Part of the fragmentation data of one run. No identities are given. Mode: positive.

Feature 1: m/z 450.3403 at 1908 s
141.170 6
301.245 14
365.162 5
368.009 8
369.195 45
381.702 7
383.114 100
390.225 10
391.088 10
392.156 11
392.917 13
409.300 6
432.429 18
433.384 15

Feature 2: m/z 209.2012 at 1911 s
122.133 4
124.093 4
125.151 1
126.109 3
137.162 2
139.135 84
149.026 90
151.970 4
167.071 50
181.099 3
189.859 8
191.079 100
192.207 15
206.204 3

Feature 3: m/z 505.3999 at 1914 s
329.278 39
354.840 47
420.005 24
421.190 29
423.141 75
437.003 64
438.092 49
445.287 39
446.998 100
448.460 24
463.114 38
487.235 46
488.407 63
497.120 24

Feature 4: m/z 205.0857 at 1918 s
126.057 19
145.982 59
149.134 21
159.998 100
162.128 44

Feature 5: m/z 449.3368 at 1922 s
85.117 37
141.118 48
142.160 60
289.090 24
290.194 100
291.158 61
308.241 55
343.137 24
367.006 34
368.143 21
380.966 75
390.136 29
391.136 36
431.400 36

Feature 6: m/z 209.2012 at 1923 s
69.080 6
100.104 15
122.085 4
126.156 3
139.061 100
149.007 99
149.927 4
152.176 4
166.878 65
167.973 3
181.190 6
182.201 76
191.033 92
192.205 8

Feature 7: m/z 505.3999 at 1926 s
226.980 27
329.341 36
355.014 49
421.213 38
423.103 73
437.353 32
445.321 41
446.468 28
447.144 100
447.954 29
463.243 31
487.439 46
488.209 23
505.396 71

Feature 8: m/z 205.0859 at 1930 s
92.874 19
101.885 20
145.983 32
146.912 41
157.947 18
159.998 100
162.128 31
176.046 20

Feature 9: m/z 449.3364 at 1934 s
141.143 88
290.205 68
291.261 57
299.189 12
308.229 23
309.238 23
343.306 13
364.967 15
367.042 28
381.038 100
389.249 15
391.178 48
413.171 16
431.501 52

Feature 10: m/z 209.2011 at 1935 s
100.129 14
121.097 2
122.139 2
124.162 6
126.119 5
139.090 58
149.017 76
150.120 2
153.171 7
166.935 32
182.157 56
190.969 100
192.060 3
206.252 3

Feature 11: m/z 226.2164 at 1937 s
86.113 91
100.135 40
137.183 8
140.130 39
144.924 4
152.183 9
158.990 13
166.156 100
167.209 40
180.032 12
181.104 6
184.985 9
208.145 71
209.217 12

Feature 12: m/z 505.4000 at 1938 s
329.212 37
354.893 27
420.491 35
423.050 57
425.087 19
437.173 53
438.059 38
445.228 35
447.090 98
459.418 22
463.040 52
487.396 100
488.335 49
497.011 91

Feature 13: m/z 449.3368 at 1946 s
141.117 67
142.141 31
290.206 100
291.170 82
299.017 17
308.240 25
309.218 22
366.991 34
367.982 18
380.976 86
382.050 18
391.192 24
431.368 52
449.336 82

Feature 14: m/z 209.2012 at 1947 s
82.080 3
82.915 1
122.121 5
124.070 1
139.107 76
140.075 5
149.043 72
149.971 4
153.128 6
166.065 8
167.142 37
182.207 72
191.059 100
192.047 8

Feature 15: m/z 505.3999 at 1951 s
255.012 22
354.999 30
369.042 21
421.270 21
423.208 36
424.111 23
437.121 60
445.268 25
447.068 100
463.240 26
478.430 18
487.426 36
488.424 33
496.874 41

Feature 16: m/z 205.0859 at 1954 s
134.913 20
145.983 64
146.912 36
147.848 23
159.999 100
162.129 31
192.126 23
205.090 54

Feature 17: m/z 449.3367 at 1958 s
99.050 15
141.092 64
142.121 66
288.688 16
290.056 100
291.100 68
309.159 41
363.154 21
367.055 32
367.900 18
380.970 100
391.262 30
431.369 38
432.209 29

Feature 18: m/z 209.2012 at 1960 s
122.050 4
139.077 84
149.018 96
152.178 7
153.190 7
165.171 3
166.167 15
167.031 41
167.887 4
182.221 57
182.963 3
191.126 100
192.183 6
206.248 4

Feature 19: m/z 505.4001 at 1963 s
329.318 41
355.153 26
420.259 17
421.010 17
423.150 52
437.074 62
445.247 36
446.123 17
447.027 100
463.235 31
467.292 21
487.398 64
488.460 55
496.897 20

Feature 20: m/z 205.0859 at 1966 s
104.008 40
113.148 24
145.982 75
146.912 69
153.808 27
159.998 100
191.946 26
205.087 89

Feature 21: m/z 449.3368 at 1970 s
141.172 88
142.160 49
149.973 19
289.135 53
290.227 61
291.122 100
308.173 26
309.164 32
312.921 20
367.027 27
380.916 79
389.238 24
391.165 41
431.409 23

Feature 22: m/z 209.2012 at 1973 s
124.136 7
126.143 3
136.074 3
139.022 84
139.933 2
148.962 98
150.163 2
151.087 2
152.133 8
153.195 7
167.068 48
173.180 4
190.926 100
206.159 4

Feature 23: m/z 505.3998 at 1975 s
229.241 19
240.961 21
329.295 41
355.167 35
420.415 21
423.183 46
437.178 81
438.012 22
445.365 56
446.230 27
447.046 79
465.184 20
487.394 100
488.480 26

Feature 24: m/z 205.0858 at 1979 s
134.887 20
145.007 18
145.983 46
159.999 100

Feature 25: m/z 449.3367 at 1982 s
141.100 87
142.096 69
288.946 25
290.242 56
291.223 100
309.240 50
313.052 19
363.047 22
367.131 68
380.930 87
382.057 18
391.082 34
431.318 35
433.380 18

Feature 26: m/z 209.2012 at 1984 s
100.131 15
100.911 2
110.130 5
124.949 3
137.169 2
139.118 92
149.004 100
149.855 2
152.114 11
153.180 5
167.072 44
168.194 4
182.204 77
191.047 96

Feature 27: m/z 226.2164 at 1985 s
100.116 46
123.080 12
150.133 10
152.002 13
155.105 31
159.042 15
166.085 100
167.198 69
168.202 9
180.157 20
184.044 15
185.003 9
208.126 62
209.148 37

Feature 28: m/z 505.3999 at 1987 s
347.248 19
369.128 17
386.977 19
419.877 50
421.255 27
423.099 64
424.017 30
437.067 53
445.115 29
446.216 45
447.112 100
460.338 25
461.468 17
487.425 100

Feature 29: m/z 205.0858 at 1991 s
114.949 27
141.050 26
145.983 61
146.912 53
151.167 24
159.998 100
162.127 32
192.128 24

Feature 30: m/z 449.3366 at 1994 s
141.087 72
143.160 24
289.143 44
290.179 74
291.167 61
308.219 27
309.278 26
312.960 22
363.002 23
367.054 61
381.006 100
391.175 37
431.387 35
432.354 23

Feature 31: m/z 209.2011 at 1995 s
122.083 7
126.151 4
139.054 76
149.052 96
151.163 4
152.139 4
153.099 10
166.093 6
167.098 47
173.039 3
182.152 54
190.983 100
192.013 5
206.253 7

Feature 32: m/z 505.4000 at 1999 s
255.108 28
329.318 38
369.037 22
420.046 25
421.018 38
422.282 26
423.183 24
437.168 58
445.250 28
447.102 100
463.217 28
487.459 64
488.354 43
497.044 43

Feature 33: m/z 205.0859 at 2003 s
101.069 19
145.982 77
146.913 40
156.148 26
159.999 100
162.128 39
177.011 26
195.874 21
205.089 66

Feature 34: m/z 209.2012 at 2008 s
100.114 15
124.152 5
139.075 100
139.987 4
148.984 96
153.117 12
166.110 9
167.062 57
168.090 3
181.218 3
182.149 63
182.980 3
191.006 95
192.146 13

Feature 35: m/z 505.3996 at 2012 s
329.324 41
354.950 23
420.116 24
423.041 40
424.031 34
437.052 100
445.149 57
446.208 29
447.193 90
463.215 26
469.406 23
487.332 62
488.427 37
505.398 88

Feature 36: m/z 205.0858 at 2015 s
92.075 19
102.058 22
117.837 21
131.070 22
145.983 63
146.912 57
159.998 100
162.128 53
182.026 23
205.090 59

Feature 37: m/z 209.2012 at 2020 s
103.141 2
110.136 3
123.062 3
139.103 69
139.931 7
149.080 95
150.121 5
152.056 7
153.179 12
167.121 52
182.185 73
182.829 5
191.066 100
192.163 6

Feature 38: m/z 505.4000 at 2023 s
329.301 39
355.037 39
377.458 36
420.208 23
420.955 26
423.202 48
437.290 66
445.200 56
446.995 91
448.088 35
463.288 24
469.535 26
487.498 100
488.445 45

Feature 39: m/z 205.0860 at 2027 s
90.012 21
104.007 35
108.995 25
110.885 25
119.946 23
145.983 83
146.912 72
149.891 24
159.998 100
162.129 45
181.967 27
188.136 24

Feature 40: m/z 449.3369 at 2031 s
141.099 70
289.182 45
290.255 58
291.262 72
308.292 17
309.311 44
367.019 63
380.980 100
382.021 22
389.262 22
390.253 26
391.225 42
405.084 20
431.515 73

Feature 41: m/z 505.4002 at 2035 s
255.041 17
329.211 33
355.146 28
368.989 24
420.202 18
423.147 56
424.145 17
437.143 45
445.247 33
446.126 28
447.172 100
487.388 54
488.341 40
496.826 30

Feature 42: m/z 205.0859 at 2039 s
96.129 23
130.879 22
144.125 26
145.983 57
146.912 36
159.998 100
162.128 33

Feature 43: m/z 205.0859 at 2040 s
105.099 3
145.157 5
146.854 46
149.067 100
161.090 2
164.095 5
187.171 13
188.091 7

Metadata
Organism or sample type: Homo sapiens
Instrument: LTQ Orbitrap Velos
Material: cultured cells (lipid extract)
Strain: Huh7 cell line
Method: positive ion mode lipidomics, LC-MS/MS
Treatment: Zika virus infection
Time: 48 h post infection
Study: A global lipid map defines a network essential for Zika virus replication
